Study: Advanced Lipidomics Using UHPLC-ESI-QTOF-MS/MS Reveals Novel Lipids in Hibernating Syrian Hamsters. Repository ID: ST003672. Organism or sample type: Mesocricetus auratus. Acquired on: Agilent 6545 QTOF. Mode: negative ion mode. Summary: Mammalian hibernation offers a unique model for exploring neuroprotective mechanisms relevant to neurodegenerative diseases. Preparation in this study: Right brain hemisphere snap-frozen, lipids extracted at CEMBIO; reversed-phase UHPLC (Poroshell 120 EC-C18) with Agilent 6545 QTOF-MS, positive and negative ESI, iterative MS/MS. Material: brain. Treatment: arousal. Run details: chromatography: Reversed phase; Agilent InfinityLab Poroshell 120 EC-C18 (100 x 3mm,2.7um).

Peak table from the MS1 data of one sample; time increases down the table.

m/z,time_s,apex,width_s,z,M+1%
251.201,119,2.1e3,8,1,21
431.301,119,2.8e3,4,1,28
441.202,119,9.5e2,5,-,-
123.968,120,4.1e3,108,-,-
602.345,120,1.6e3,3,1,31
433.316,121,1.2e3,4,-,-
239.201,121,5.0e3,4,1,18
571.288,121,1.3e3,3,1,26
606.281,121,1.3e3,4,1,39
450.262,122,1.3e3,3,-,-
688.283,122,8.0e2,4,1,42
205.160,123,6.9e2,3,-,-
522.282,124,1.1e3,5,1,44
626.346,124,5.6e3,4,1,33
708.349,124,7.7e2,3,-,-
582.280,125,1.4e3,4,1,32
664.286,125,8.8e2,4,-,-
312.254,126,8.3e2,4,-,-
101.967,128,2.9e3,146,-,-
188.959,128,7.0e2,23,-,-
210.960,128,7.9e2,8,-,-
684.349,129,9.5e2,4,-,-
509.287,129,7.6e2,3,-,-
688.283,129,4.0e3,4,1,32
368.280,129,1.8e3,5,1,28
309.204,129,1.1e3,4,-,-
644.236,130,1.2e3,4,1,36
710.265,130,9.1e2,5,-,-
1049.561,130,7.6e2,2,-,-
726.239,130,7.2e2,4,-,-
770.286,130,1.6e3,4,1,33
622.255,130,1.3e3,4,1,43
632.275,131,1.1e3,4,1,29
597.304,131,8.7e2,4,1,39
101.061,131,7.2e2,50,-,-
206.936,132,1.7e3,51,-,-
169.973,132,9.6e2,21,-,-
578.346,133,1.2e3,4,1,44
388.252,133,8.5e2,4,-,-
522.282,133,2.6e3,5,1,30
544.266,133,7.3e2,4,-,-
664.283,134,3.3e3,4,1,31
702.239,134,9.5e2,3,-,-
598.254,134,8.3e2,4,-,-
582.281,134,5.1e3,4,1,30
746.287,134,1.5e3,3,1,30
620.237,134,1.1e3,3,-,-
608.276,134,9.7e2,3,-,-
686.264,134,8.9e2,3,1,37
828.290,134,7.9e2,4,-,-
604.263,135,9.0e2,2,-,-
338.268,137,1.7e3,4,1,25
165.040,137,1.5e3,4,-,-
158.938,137,1.2e3,63,-,-
476.278,138,1.3e3,4,1,27
143.991,139,1.1e3,6,-,-
509.288,139,1.2e3,4,1,28
226.943,139,1.0e3,29,-,-
358.250,139,6.9e2,36,-,-
323.259,141,2.4e3,5,1,24
279.269,141,9.2e2,4,-,-
335.220,141,1.5e3,8,-,-
423.251,143,1.6e3,3,1,35
301.217,143,1.5e3,4,-,-
411.214,143,1.2e3,3,-,-
573.241,144,3.3e3,4,1,30
677.454,144,3.3e3,3,1,49
1248.233,144,2.7e3,4,1,59
435.229,144,2.5e3,4,-,-
412.211,144,2.4e3,3,1,23
553.400,144,2.0e3,3,1,39
393.241,144,1.9e3,3,1,33
349.214,144,1.9e3,4,1,25
363.209,144,1.6e3,4,-,-
447.191,144,1.5e3,3,1,26
759.456,144,1.4e3,2,1,50
229.195,144,1.4e3,3,-,-
431.218,144,9.9e2,4,-,-
636.348,144,9.7e2,3,-,-
463.207,144,8.3e2,4,-,-
365.206,144,8.1e2,3,-,-
666.484,144,8.1e2,3,1,66
715.182,144,8.0e2,3,-,-
468.305,144,7.9e2,4,-,-
735.521,144,7.7e2,2,-,-
545.210,144,1.9e3,4,1,24
655.244,144,1.6e3,4,1,43
385.191,144,1.3e3,3,-,-
191.180,144,1.3e3,3,-,-
529.194,144,1.0e3,4,-,-
633.178,144,8.9e2,3,-,-
517.233,144,8.3e2,4,-,-
841.459,144,7.4e2,3,1,81
737.245,145,7.5e2,4,-,-
364.960,149,1.4e3,76,-,-
366.300,149,1.0e3,5,-,-
239.067,149,9.7e2,39,-,-
452.277,150,2.5e3,4,1,26
356.280,150,2.3e3,4,1,25
188.959,150,8.2e2,11,-,-
349.274,151,5.0e3,5,1,26
361.259,151,4.4e3,3,1,22
449.266,152,1.3e3,4,-,-
473.283,153,7.4e2,6,-,-
489.221,153,7.9e2,3,-,-
388.210,154,2.3e3,4,1,35
423.191,154,1.2e3,3,-,-
505.195,154,1.2e3,4,-,-
589.234,154,8.7e2,4,-,-
713.245,154,8.4e2,5,-,-
399.220,154,7.4e2,4,-,-
410.234,154,7.0e2,4,-,-
259.243,154,5.2e3,3,1,18
549.241,154,3.4e3,5,1,28
1224.233,154,3.1e3,4,1,52
411.230,154,3.0e3,4,1,27
529.401,154,2.8e3,3,1,38
325.213,154,2.6e3,4,1,19
369.242,154,2.4e3,4,1,27
711.457,154,2.1e3,3,1,59
631.244,154,2.0e3,5,1,45
285.222,154,1.8e3,3,1,24
793.460,154,1.3e3,3,1,58
439.207,154,1.2e3,4,-,-
711.521,154,1.1e3,4,1,66
642.485,154,1.1e3,4,1,62
521.210,154,1.0e3,4,-,-
407.217,154,9.6e2,4,-,-
361.191,154,8.7e2,4,-,-
405.209,154,8.4e2,5,-,-
824.580,154,8.1e2,2,-,-
875.462,154,7.3e2,3,1,48
798.564,155,3.4e3,3,1,47
231.212,155,1.3e3,3,-,-
387.215,155,1.2e3,4,-,-
662.361,155,7.8e2,6,1,58
709.526,155,7.8e2,3,-,-
543.225,155,7.8e2,3,-,-
880.567,155,1.3e3,3,1,68
557.322,155,7.4e2,3,-,-
592.301,155,7.1e2,4,-,-
636.349,156,4.7e3,4,1,34
491.239,156,1.4e3,5,1,34
502.294,156,8.4e2,5,-,-
718.352,156,2.4e3,4,1,25
299.258,156,9.8e2,10,-,-
323.219,156,7.8e2,4,-,-
800.354,156,7.5e2,5,1,46
360.942,157,7.1e2,15,-,-
207.139,157,7.0e2,45,-,-
526.293,158,3.1e3,4,1,35
420.965,158,7.1e2,13,-,-
337.274,158,7.1e2,5,-,-
379.212,159,8.6e2,3,-,-
227.201,160,4.5e3,4,1,14
361.236,160,3.1e3,3,1,23
443.239,160,1.3e3,4,-,-
377.216,160,1.1e3,4,-,-
321.244,160,1.0e3,4,-,-
407.316,160,1.2e3,3,-,-
560.294,161,1.4e3,4,1,29
642.297,161,1.0e3,4,-,-
228.204,161,8.4e2,4,-,-
534.280,161,2.8e3,4,1,33
616.283,161,1.6e3,3,1,29
340.203,161,9.4e2,34,-,-
698.286,162,9.8e2,4,-,-
430.295,162,2.5e3,4,1,33
291.232,162,8.9e2,4,-,-
102.973,162,8.6e2,8,-,-
188.958,163,7.0e2,12,-,-
446.963,164,1.0e3,12,-,-
396.901,164,1.0e3,11,-,-
528.309,165,3.2e3,4,1,34
517.254,165,1.3e3,4,-,-
606.356,166,1.0e3,6,-,-
826.371,166,8.4e2,4,-,-
573.214,166,7.6e2,19,-,-
663.248,166,7.1e2,3,-,-
537.343,166,7.0e2,8,-,-
662.365,166,4.2e3,4,1,30
744.367,166,2.0e3,4,1,40
346.274,167,1.8e3,3,1,29
502.293,167,9.4e2,4,-,-
169.984,167,8.1e2,18,-,-
173.081,167,7.2e2,9,-,-
370.297,167,6.9e2,3,-,-
305.248,168,4.9e3,4,1,24
382.296,168,3.3e3,3,1,20
407.256,168,7.3e2,4,-,-
363.289,169,9.7e2,4,-,-
285.270,170,1.2e3,22,-,-
394.904,170,1.1e3,23,-,-
599.319,171,5.2e3,3,1,29
560.296,171,5.6e3,4,1,28
642.299,171,3.4e3,4,1,32
200.892,171,1.3e3,68,-,-
664.281,171,1.0e3,4,-,-
586.290,171,1.0e3,4,-,-
434.981,171,1.0e3,28,-,-
724.302,172,1.5e3,4,1,43
806.304,172,8.8e2,4,-,-
500.275,172,8.3e2,4,-,-
610.312,173,1.1e3,4,1,33
411.251,174,2.6e3,4,1,37
655.421,174,1.1e3,4,1,31
427.231,174,1.1e3,4,1,40
692.314,174,1.0e3,3,-,-
392.907,174,7.4e2,19,-,-
493.253,174,1.1e3,3,-,-
524.299,175,2.8e3,5,1,24
341.305,175,2.6e3,4,1,29
433.272,175,2.0e3,4,1,31
437.290,176,4.5e3,3,1,30
410.985,176,7.2e2,29,-,-
305.215,177,1.4e3,20,-,-
375.274,177,9.5e2,4,-,-
387.274,177,8.2e2,3,-,-
469.026,178,9.7e2,23,-,-
170.969,178,8.4e2,27,-,-
387.251,179,1.7e3,4,1,28
468.941,179,1.1e3,38,-,-
351.290,180,1.1e3,3,-,-
1006.009,181,1.4e3,27,-,-
407.316,182,1.4e3,4,-,-
204.939,182,9.5e2,18,-,-
149.010,183,1.3e3,3,-,-
285.221,183,7.6e2,2,-,-
633.509,183,4.9e3,3,1,52
225.026,183,3.4e3,3,-,-
297.047,183,2.7e3,3,1,33
165.040,183,2.4e3,3,-,-
707.235,183,8.8e2,5,-,-
436.976,183,8.4e2,18,-,-
571.110,183,8.2e2,3,-,-
583.245,184,3.1e3,4,1,26
533.454,184,2.3e3,3,1,33
363.230,184,1.6e3,3,-,-
340.207,184,1.5e3,7,-,-
665.246,184,1.3e3,5,-,-
541.234,184,1.1e3,4,-,-
779.464,184,9.5e2,3,-,-
675.541,184,9.3e2,3,1,57
295.225,184,8.1e2,5,-,-
623.237,184,7.2e2,7,1,47
495.225,184,7.2e2,5,-,-
501.241,184,4.4e3,4,1,24
1176.234,184,2.7e3,4,1,35
481.400,184,2.0e3,4,1,36
615.457,184,1.8e3,3,1,42
697.460,184,1.6e3,3,1,42
351.220,184,1.6e3,3,1,27
663.521,184,1.6e3,3,1,45
459.231,184,1.3e3,4,-,-
518.287,184,1.2e3,4,-,-
377.227,184,1.1e3,5,-,-
321.241,184,1.1e3,4,-,-
594.485,184,8.3e2,4,-,-
861.463,184,8.2e2,2,1,50
661.526,184,7.9e2,3,-,-
365.235,184,7.0e2,4,-,-
410.916,185,1.5e3,20,-,-
472.935,185,7.6e2,27,-,-
174.953,186,1.1e3,9,-,-
375.275,186,2.8e3,3,1,23
403.264,186,7.3e2,16,-,-
178.944,187,1.1e3,8,-,-
413.291,188,9.5e2,5,-,-
293.248,189,1.5e3,7,-,-
377.305,189,1.5e3,4,1,35
387.251,189,9.9e2,4,-,-
298.274,190,1.5e3,4,1,22
170.969,191,8.8e2,22,-,-
669.457,192,7.6e2,4,-,-
169.973,192,7.1e2,4,-,-
626.304,192,2.2e3,4,1,26
102.965,192,1.9e3,12,-,-
351.290,192,1.6e3,4,1,39
451.283,192,1.6e3,4,1,28
708.307,192,9.6e2,4,1,50
544.301,193,3.5e3,4,1,25
519.292,193,8.0e2,15,-,-
120.039,194,1.1e3,127,-,-
580.530,194,7.2e2,3,-,-
408.919,195,1.6e3,32,-,-
403.245,195,2.4e3,5,1,28
582.376,195,1.6e3,3,1,39
691.261,195,1.5e3,6,1,39
470.938,195,1.1e3,17,-,-
419.284,195,1.0e3,5,-,-
620.500,195,9.0e2,5,1,64
412.914,195,7.5e2,16,-,-
483.210,195,7.0e2,5,-,-
585.486,196,5.2e3,3,1,46
609.260,196,3.5e3,6,1,32
667.489,196,3.5e3,3,1,49
1202.249,196,3.4e3,4,1,39
377.236,196,2.9e3,5,1,25
749.492,196,2.9e3,3,1,50
507.416,196,2.5e3,5,1,34
389.245,196,2.3e3,4,1,26
689.537,196,2.3e3,5,1,45
366.226,196,2.1e3,5,-,-
831.495,196,1.9e3,3,1,48
701.557,196,1.8e3,4,1,47
687.541,196,1.5e3,4,1,47
471.249,196,1.2e3,4,-,-
913.495,196,1.1e3,4,1,39
649.252,196,1.0e3,6,1,37
341.269,196,8.7e2,4,-,-
553.251,196,8.5e2,5,-,-
321.240,196,8.1e2,5,-,-
280.982,196,7.5e2,8,-,-
543.231,196,7.4e2,3,-,-
388.249,196,6.9e2,5,-,-
485.247,196,2.0e3,4,1,28
567.250,196,1.5e3,5,-,-
391.252,196,1.1e3,3,1,35
365.231,196,7.6e2,5,-,-
347.257,197,1.8e3,5,1,25
421.280,197,7.8e2,6,-,-
733.251,197,8.4e2,7,-,-
635.502,198,1.0e3,3,1,45
423.057,198,9.9e2,3,1,32
413.267,198,5.7e3,3,1,29
495.269,198,2.0e3,4,1,31
439.261,198,7.4e2,3,-,-
429.247,199,2.2e3,3,1,27
577.272,199,1.4e3,3,-,-
480.324,199,1.3e3,6,-,-
286.184,199,7.6e2,7,-,-
606.546,199,2.3e3,4,1,43
656.561,199,8.0e2,3,1,54
659.276,200,7.3e2,4,-,-
406.923,200,7.8e2,32,-,-
487.064,201,1.6e3,4,1,25
485.068,201,1.4e3,3,1,30
329.046,201,9.7e2,4,-,-
324.290,202,3.2e3,5,1,26
480.312,202,3.2e3,4,-,-
557.108,202,9.8e2,4,1,36
611.524,203,1.6e3,4,1,57
423.271,203,1.1e3,5,1,31
365.247,204,4.8e3,3,1,22
585.509,204,2.2e3,3,1,37
613.540,204,2.2e3,3,1,28
375.272,204,2.1e3,3,1,35
397.274,204,1.8e3,4,-,-
223.023,204,1.4e3,21,-,-
395.278,204,1.0e3,4,-,-
441.280,204,1.5e3,5,-,-
188.959,204,1.0e3,30,-,-
434.327,205,3.5e3,4,1,34
480.322,205,1.5e3,5,-,-
463.305,205,1.8e3,4,1,33
149.979,206,1.3e3,27,-,-
316.264,206,9.9e2,4,-,-
828.387,206,7.0e2,4,-,-
152.992,207,3.3e3,13,-,-
664.380,207,2.8e3,4,1,35
746.383,207,1.4e3,4,1,39
617.078,207,9.7e2,4,1,50
557.255,207,8.4e2,33,-,-
319.263,207,2.3e3,4,1,24
110.007,207,1.1e3,6,-,-
396.217,208,3.1e3,3,1,40
588.328,208,7.5e2,3,-,-
519.288,208,7.4e2,4,-,-
506.324,209,3.3e3,4,1,27
172.956,209,9.0e2,15,-,-
365.305,210,9.6e2,3,-,-
442.881,210,7.9e2,30,-,-
223.023,211,1.5e3,11,-,-
115.920,211,1.4e3,6,-,-
312.172,211,1.3e3,6,-,-
440.285,211,8.8e2,5,-,-
507.353,211,7.5e2,12,-,-
472.337,211,7.1e2,3,-,-
502.290,211,6.9e2,3,-,-
423.270,212,5.2e3,5,1,22
291.199,212,5.1e3,4,1,16
413.234,212,4.9e3,4,1,32
613.540,212,4.2e3,4,1,40
599.525,212,3.0e3,3,1,43
319.231,212,1.9e3,5,-,-
707.545,212,1.7e3,3,1,41
355.267,212,1.3e3,4,-,-
659.545,212,1.3e3,2,1,35
469.301,212,1.0e3,9,-,-
666.297,212,9.7e2,3,-,-
579.392,212,9.6e2,6,1,37
132.923,212,8.6e2,6,-,-
408.283,212,7.7e2,6,-,-
329.268,212,7.2e2,4,-,-
996.009,212,5.1e3,387,1,36
305.215,212,4.5e3,4,1,18
395.278,212,4.3e3,4,-,-
391.232,212,4.2e3,4,1,23
409.242,212,3.4e3,4,1,27
644.315,212,3.2e3,3,1,27
